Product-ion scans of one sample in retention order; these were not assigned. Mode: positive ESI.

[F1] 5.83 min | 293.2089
mz,intensity
293.2072,100
275.1960,25
291.1942,22
271.0998,15
257.2109,15
173.1290,10
119.0847,10
115.1138,10
155.1039,10
264.1936,10
91.0581,10
125.1000,10
277.2096,10
99.0885,9
181.0466,9
257.1924,9
245.1958,8
151.1147,8

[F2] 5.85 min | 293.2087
mz,intensity
293.2070,100
275.2035,64
125.0950,15
276.2105,14
128.9626,13
181.1575,10
291.2136,10
123.1233,9
291.1865,8
209.1586,8
277.1805,7
246.1877,7
227.9635,7
169.0953,6
211.0829,6
277.2194,6
291.0875,6
241.1956,6

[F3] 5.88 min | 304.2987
mz,intensity
304.2962,100
212.2368,43
213.2412,22
285.2540,21
163.1379,19
243.1195,17
221.1877,17
247.1665,17
203.1791,14
288.2026,13
91.0534,13
230.2057,13
133.1037,10

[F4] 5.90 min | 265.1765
mz,intensity
243.0299,100
165.1287,94
197.1508,88
111.1130,80
125.1301,79
229.1965,77
235.0446,77
249.2169,73
263.0749,62
250.2232,56
261.0309,44
109.0297,33

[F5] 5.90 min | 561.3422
mz,intensity
559.3239,100
559.3511,96
319.2217,56
481.3784,55
481.3284,48
267.1531,45
317.1868,44
543.3728,42
349.2041,41
558.3098,39
276.2092,36
149.1343,35
175.1030,34
200.1326,34
540.3867,34
341.2319,33
279.1103,32
124.1194,32

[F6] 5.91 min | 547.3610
mz,intensity
547.3530,100
545.3530,37
337.1056,28
335.2115,21
227.1261,19
183.1189,15
163.1537,15
99.0821,14
251.1580,14
193.1160,14
211.0937,13
315.1877,13
217.1487,13
371.2542,13
435.2135,13
307.1911,12
369.1366,12
425.2564,12

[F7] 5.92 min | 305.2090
mz,intensity
305.2085,100
212.2346,14
227.1772,9
191.1081,8
289.1839,8
288.2070,7
145.0188,7
159.1115,7
289.2507,6
137.0907,4
223.1206,4
301.0657,3
243.2217,2

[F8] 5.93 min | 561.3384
mz,intensity
561.3425,100
346.2049,25
263.1324,23
345.1996,22
559.3509,21
473.2558,20
319.1849,19
245.1346,17
401.2183,16
411.1552,16
79.0509,16
97.1004,15
230.1626,15
167.0987,15
403.2592,15
558.4578,15
147.1197,15
333.2044,14

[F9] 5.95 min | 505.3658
mz,intensity
503.3163,100
322.3134,51
211.0928,34
227.1883,32
467.3145,31
209.0817,28
143.1084,27
109.1042,25
273.1642,25
471.3308,24
91.0526,23
393.2354,22
490.3399,22
207.1365,22
451.3258,22
244.1277,21
189.1638,21
467.2834,21

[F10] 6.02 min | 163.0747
mz,intensity
163.0768,100
121.0750,14
106.0351,9
105.0301,7

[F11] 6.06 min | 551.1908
mz,intensity
149.0597,100
193.0854,46
341.1008,20
194.0898,8
342.1049,6
150.0611,6
105.0362,6
549.3185,5
548.3656,4
385.1312,4

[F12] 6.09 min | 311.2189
mz,intensity
311.2180,100
105.0670,9
237.1168,9
267.1970,8
270.2542,8
107.0827,7
133.1003,7
279.2360,7
292.2031,6
293.2148,6
181.1613,6
225.1741,6
163.1096,6
138.1327,6
291.1963,6
163.1435,5
183.9460,5
191.1419,5

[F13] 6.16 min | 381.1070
mz,intensity
381.1106,100
165.1301,27
239.2371,27
269.0754,26
313.2090,23
379.2403,23
225.1758,22
379.2872,22
243.0281,21
193.1233,18
124.0729,16
291.1992,16
191.0979,15
354.1913,15
277.2141,14
290.2129,14
233.0768,13
280.1639,13

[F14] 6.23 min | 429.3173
mz,intensity
429.3205,100
342.3055,13
400.0911,11
151.1175,10
311.1201,10
336.1755,10
356.1678,9
116.0688,9
329.2029,9
424.2032,9
193.0655,9
427.2796,8
187.1615,8
175.0760,8
403.1621,8
427.3505,8
205.0152,7
103.0547,7

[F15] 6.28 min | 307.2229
mz,intensity
305.2435,100
261.2280,86
109.1027,81
143.1044,76
91.0517,74
161.0920,73
161.1305,66
213.1268,63
177.1197,62
179.1423,62
288.0428,60
305.2009,57
305.1370,55
265.1083,45
189.1141,40
133.0657,39
221.1569,39
125.1300,36

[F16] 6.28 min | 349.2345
mz,intensity
349.2297,100
347.2634,33
308.2556,17
91.0559,15
347.1790,15
235.2047,14
163.1156,14
109.0999,13
310.2391,13
327.1577,11
190.1285,11
209.1086,10
303.2231,10
121.0623,10
195.1101,10
173.0090,9
119.0837,9
213.1120,9

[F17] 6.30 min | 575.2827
mz,intensity
575.2835,100
495.3910,99
89.0579,28
496.3979,27
573.3384,16
573.4096,15
221.1393,15
283.1670,11
327.2001,11
307.2208,10
227.1617,10
497.3971,10
177.1078,10
121.0627,10
133.0826,9
209.1159,9
134.0878,8
377.2588,8

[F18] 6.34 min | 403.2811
mz,intensity
403.2795,100
271.0805,16
299.1481,16
187.0228,15
169.0107,8
401.2644,6
215.0178,6
271.1639,4
243.0924,4
141.0204,4
333.2504,3
211.0736,3
384.3860,3
317.1717,3
121.1026,3
351.2098,3
86.0332,3
224.1529,3

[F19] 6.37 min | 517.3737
mz,intensity
517.3713,100
515.3698,14
165.0887,4
515.3005,4
189.1330,3
245.1477,3
241.0745,3
515.8604,3
319.2312,3
334.1624,3
133.0892,2
175.1121,2
270.2513,2
183.0436,2
333.2172,2
380.1851,2
275.1286,2
139.0394,2

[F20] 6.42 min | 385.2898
mz,intensity
385.2894,100
88.0830,7
120.0541,6
237.1382,4
331.1903,4
92.0554,4
293.2021,4
189.1121,4
347.3014,4
255.1140,4
209.1548,4
184.1194,4
305.2477,4
349.1917,4
174.1023,4
383.2769,4
339.2134,3
259.2080,3

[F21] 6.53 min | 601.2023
mz,intensity
601.2027,100
381.0956,13
233.0761,13
382.0972,5
599.3646,4
599.3980,3
371.2296,2
415.2594,2
598.4726,2
284.2611,2
201.1650,2
319.2258,2
328.1175,2
418.2598,2
197.1391,2
235.0818,1
326.2350,1
272.1252,1

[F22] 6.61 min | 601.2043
mz,intensity
601.2020,100
599.3528,75
177.1124,54
197.1199,48
363.2446,48
214.2301,44
363.2939,41
410.2776,37
599.4160,37
237.1674,37
451.3479,36
300.3012,35
175.1106,35
276.1708,33
137.0553,33
239.1508,33
195.1129,32
211.1698,32

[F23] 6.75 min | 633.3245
mz,intensity
633.3203,100
631.4166,37
553.4327,18
365.1874,13
631.3667,12
305.2098,12
365.2635,11
293.1337,11
159.1125,11
594.4059,11
399.1781,11
630.3955,11
222.1475,10
208.1115,10
383.1887,9
221.1156,9
578.3616,9
245.1093,9

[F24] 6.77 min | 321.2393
mz,intensity
321.2378,100
145.0849,27
305.2427,14
134.0702,9
277.2162,8
247.1573,8
89.0151,8
176.0732,7
319.1331,7
319.2106,7
202.1486,6
244.2078,6
303.2125,5
265.1822,4
278.1848,4
93.0664,4
98.1003,2

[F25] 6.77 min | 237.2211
mz,intensity
111.0796,100
122.1025,76
190.9933,58
137.0952,55
95.0849,45
97.0944,43
149.1359,40
177.0942,39
219.2010,36
93.0650,25

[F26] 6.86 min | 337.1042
mz,intensity
337.1030,100
313.1415,27
335.2466,13
335.2188,11
314.1497,10
293.2003,9
290.2062,8
335.1780,6
221.1526,6
207.0775,5
189.1231,5
206.0016,5
168.9925,5
222.2358,4
214.0690,4
173.1426,4
115.1100,4
291.2003,4

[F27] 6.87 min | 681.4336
mz,intensity
681.4326,100
679.4239,33
679.4837,22
678.4840,20
678.4297,19
221.1563,11
135.1224,11
425.2084,10
184.0714,9
365.2765,9
199.1032,9
173.1397,9
222.1094,8
383.2601,8
285.1820,7
503.3197,7
186.1158,7
664.3788,7

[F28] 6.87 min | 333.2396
mz,intensity
151.1002,100
149.0611,75
331.1861,49
253.0620,44
331.2118,43
176.0748,42
229.0726,39
153.9733,39
154.0888,36
221.1194,36
133.0814,35
118.0919,34
185.1294,31
153.0974,30
162.0990,30
298.0093,29
315.2434,29
223.2103,28

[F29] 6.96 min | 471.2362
mz,intensity
471.2349,100
95.0478,6
469.3330,5
283.2357,4
125.0947,3
109.1029,3
81.0318,3
213.0926,3
245.1272,3
437.3616,3
173.1317,3
469.2657,3
428.3083,3
267.1365,3
451.2779,3
269.2363,2
297.2409,2
362.2488,2

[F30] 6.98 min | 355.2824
mz,intensity
355.2795,100
263.2372,13
264.2326,11
95.0867,9
245.2255,8
203.1843,6
237.1852,6
337.2683,6
321.2387,6
173.1335,6
331.3047,5
340.2692,5
232.1098,5
246.2268,5
193.1178,5
168.0572,4
177.1678,4
281.2440,4

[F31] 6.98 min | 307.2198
mz,intensity
307.2209,100
305.2425,43
121.0996,15
259.2495,14
179.1070,11
180.1474,10
287.1676,9
136.1132,9
109.1064,9
262.2146,9
95.0843,8
177.1280,8
285.1003,8
305.1427,8
244.1274,7
247.2417,7
121.0146,7
235.1714,7

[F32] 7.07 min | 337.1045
mz,intensity
337.1040,100
335.2552,14
335.2136,10
139.1438,6
318.2534,5
151.1443,5
181.0967,4
269.2253,4
335.3391,4
237.1926,3
273.0432,3
278.1362,3
139.0335,3
320.3027,3
217.1942,3
291.1985,3
211.1397,3
291.2240,3

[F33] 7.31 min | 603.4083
mz,intensity
603.4026,100
545.3961,11
601.3892,9
333.1719,5
601.3423,5
177.1258,4
98.1075,4
546.3956,4
481.3360,4
342.2501,4
586.4919,3
109.0639,3
202.1732,3
278.2383,3
437.3184,3
286.2267,3
515.3053,3
264.0969,3

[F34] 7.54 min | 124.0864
mz,intensity
124.0867,100
105.9349,10

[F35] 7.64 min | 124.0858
mz,intensity
124.0853,100
123.9638,26
123.1186,11
123.0788,4

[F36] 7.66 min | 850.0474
mz,intensity
807.9995,100
850.0458,44
809.0017,20
675.9776,8
655.9753,5
543.9564,4

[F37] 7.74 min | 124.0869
mz,intensity
124.0870,100
123.9675,12
123.0930,3
123.0780,3

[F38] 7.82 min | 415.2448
mz,intensity
415.2437,100
97.0636,14
381.3386,5
109.0967,5
413.2518,4
281.2571,4
310.2780,4
413.3024,3
132.1018,3
413.3210,3
123.0418,3
97.0429,3
150.1391,3
274.2171,2
232.2089,2
339.1881,2
377.2810,2
309.2750,2

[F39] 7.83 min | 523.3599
mz,intensity
523.3539,100
521.3453,48
521.3829,36
267.1305,8
99.0444,8
311.2540,7
219.0522,7
95.0848,7
507.4287,7
127.1103,6
309.2733,6
520.4405,6
503.3677,6
520.3522,6
333.1982,5
98.0697,5
369.2415,5
101.0710,5

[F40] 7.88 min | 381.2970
mz,intensity
381.2923,100
127.0756,32
123.0810,25
227.0465,23
238.2230,23
379.2809,23
365.3029,21
167.0624,21
210.0900,21
187.1480,19
167.1408,19
171.0605,18
173.0724,18
379.3191,17
234.1479,17
239.2333,17
283.1596,16
279.0804,15

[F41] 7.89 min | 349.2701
mz,intensity
349.2695,100
222.1171,8
249.1469,7
195.1401,7
145.1041,7
98.9751,6
239.0941,6
233.1411,5
347.2328,5
183.1375,5
309.2687,5
269.1784,5
209.1188,4
309.1236,4
333.1469,4
308.2051,4
273.2582,4
310.2804,3

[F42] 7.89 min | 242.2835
mz,intensity
242.2864,100
183.1416,16
121.1044,16
165.0890,13
215.1928,9
195.1768,8
109.0982,7
202.9535,5
149.1386,5

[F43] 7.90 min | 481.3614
mz,intensity
481.3647,100
479.3513,12
97.0633,7
99.0495,7
463.3358,6
95.0474,6
145.1031,5
241.0821,5
123.0797,5
179.1064,5
293.1070,5
363.2833,5
139.1108,5
312.2610,4
321.7467,4
153.0912,4
327.2822,4
227.1150,4

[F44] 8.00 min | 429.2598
mz,intensity
429.2574,100
411.3551,5
427.3067,4
125.0936,4
427.3828,4
413.3365,3
427.3364,3
149.1336,3
414.3353,2
127.0751,2
257.1346,2
238.1121,2
157.0979,2
385.3479,2
99.0834,2
427.2434,2
236.2430,2
239.2365,2

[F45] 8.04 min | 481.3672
mz,intensity
481.3635,100
479.3657,44
464.4004,36
479.2721,33
463.3928,21
311.3045,18
191.1048,18
479.3145,17
223.1310,14
211.0867,13
239.1672,12
196.1407,12
201.0219,12
171.1174,10
423.2754,10
449.3222,10
364.2599,10
398.3312,10

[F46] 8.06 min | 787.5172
mz,intensity
787.5168,100
785.5546,9
183.0642,7
137.1322,6
487.3142,6
290.2039,6
329.1609,5
307.1433,5
347.2558,5
365.1252,5
336.1279,5
279.2085,5
637.4576,5
311.2161,5
206.1971,4
443.2700,4
497.3554,4
785.4796,4

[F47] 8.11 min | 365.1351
mz,intensity
363.3125,100
157.1042,81
363.2905,67
363.1418,53
182.0855,50
303.3072,49
121.0997,45
191.0657,43
281.1365,40
354.0877,38
169.1185,35
363.3677,35
363.1705,31
363.2344,31
201.1626,28

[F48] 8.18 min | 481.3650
mz,intensity
481.3663,100
479.3415,21
465.3558,21
407.3082,14
269.2164,14
179.1458,13
225.1132,13
237.1113,13
221.1674,12
305.2406,12
181.1210,12
245.2204,11
423.3868,11
247.2003,11
349.0717,11
282.2702,11
278.1812,10
219.2035,10

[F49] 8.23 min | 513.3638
mz,intensity
257.2425,100
494.4506,59
266.2477,53
495.4696,41
95.0483,34
216.0940,31
365.1709,30
443.2857,28
211.0871,27
273.2272,26
297.2255,26
267.2421,26
398.2694,25
258.2519,25
367.1790,24
97.0604,24
209.1089,24
228.1303,24

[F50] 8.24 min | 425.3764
mz,intensity
423.3204,100
425.3726,63
175.1426,29
285.2644,26
245.2273,25
191.1817,22
176.9883,21
95.0843,19
119.0822,19
423.1501,18
185.1306,18
189.1617,17
181.0887,17
391.3309,16
287.2793,15
205.0202,15
228.1422,15
169.0810,14

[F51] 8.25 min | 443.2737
mz,intensity
443.2788,100
409.3434,7
113.0590,7
245.2219,6
151.1421,6
232.1032,6
441.2097,5
217.1118,5
224.1422,5
395.3311,5
189.0943,5
203.1798,5
189.1617,4
211.1600,4
311.2975,4
441.3877,4
359.0342,3
301.2567,2

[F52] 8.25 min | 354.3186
mz,intensity
331.3019,100
354.3165,87
171.1432,41
313.2896,30
352.2314,24
352.2857,22
301.2498,17
111.1113,17
294.1928,15
349.3225,14
296.2974,14
243.1845,13
319.6570,13
332.3091,13
147.0802,13
339.7520,11
324.9778,9
285.2596,9

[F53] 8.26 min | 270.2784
mz,intensity
270.2812,100
197.0727,6
191.1185,5
223.2021,5
268.0778,4
103.0617,4
190.9894,4
235.0802,4
251.2184,4
109.1006,3
257.2077,3
207.0989,3
112.0812,3
187.0880,2
179.1032,2

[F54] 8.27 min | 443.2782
mz,intensity
443.2766,100
441.3714,9
162.1393,9
169.0891,8
97.1052,7
177.0888,6
109.1038,6
139.1129,6
213.1584,6
251.1260,6
229.2021,5
204.1768,5
133.1019,5
177.1665,5
427.3470,5
441.3324,5
191.1026,4
420.2814,4

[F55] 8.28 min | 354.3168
mz,intensity
354.3174,100
331.3027,58
332.3114,47
85.1003,23
229.1935,23
101.0579,22
95.0117,22
311.2994,19
339.2847,19
213.1806,17
266.1420,16
294.2826,16
247.2388,16
352.2165,16
175.1091,15
313.2644,15
193.1934,13
328.2888,12

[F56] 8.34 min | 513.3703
mz,intensity
115.1119,100
173.1537,92
117.0895,61
175.1337,56
233.1750,45
231.1968,38
116.1154,21
81.0301,19
174.1559,15
232.1998,13
331.2111,13
349.2617,11
429.2845,11
309.2299,10
307.2438,9
97.1042,9
215.1265,9
115.0769,9

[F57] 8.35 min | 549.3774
mz,intensity
549.3754,100
239.1306,15
547.3677,13
546.3822,13
253.1104,11
547.4404,10
93.0715,10
295.2025,10
320.9233,9
109.0607,9
294.2082,9
267.1312,8
432.2063,8
546.4084,8
221.1341,8
263.1302,8
239.1633,8
151.0786,7

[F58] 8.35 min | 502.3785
mz,intensity
117.0901,100
173.1517,52
115.1080,44
175.1331,36
233.1716,25
291.2279,15
188.1039,15
115.0783,12
176.1381,12
118.0917,12
105.0695,12
500.3773,12
95.0491,11
277.2177,11
234.1766,11
261.1439,11
93.0676,11
345.1732,10

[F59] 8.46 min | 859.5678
mz,intensity
469.2961,100
470.2926,27
857.5803,21
413.2629,19
349.2051,17
121.0988,17
107.0881,14
471.3137,14
457.2894,14
191.0676,13
609.4868,13
389.1974,13
633.3237,13
97.0986,12
259.1882,12
603.3265,11
153.1342,11
211.1717,11

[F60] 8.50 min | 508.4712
mz,intensity
280.2604,100
252.2676,82
270.2446,67
298.2792,67
228.2343,54
380.3117,52
304.1891,45
473.4611,42
151.1341,35
308.3069,35
238.1201,34
339.8563,34
176.1377,33
213.1598,31
471.3962,30
263.2437,29
152.0260,28
266.2469,28

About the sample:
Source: Homo sapiens
Mass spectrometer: maXis
Preparation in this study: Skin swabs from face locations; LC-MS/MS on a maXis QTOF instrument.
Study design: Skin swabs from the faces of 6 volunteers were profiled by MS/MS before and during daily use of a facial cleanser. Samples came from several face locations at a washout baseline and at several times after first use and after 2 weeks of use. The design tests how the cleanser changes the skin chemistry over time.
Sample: treatment: no cleanser (washout, water only); material: facial skin swab; time: end of washout, week 4
Study: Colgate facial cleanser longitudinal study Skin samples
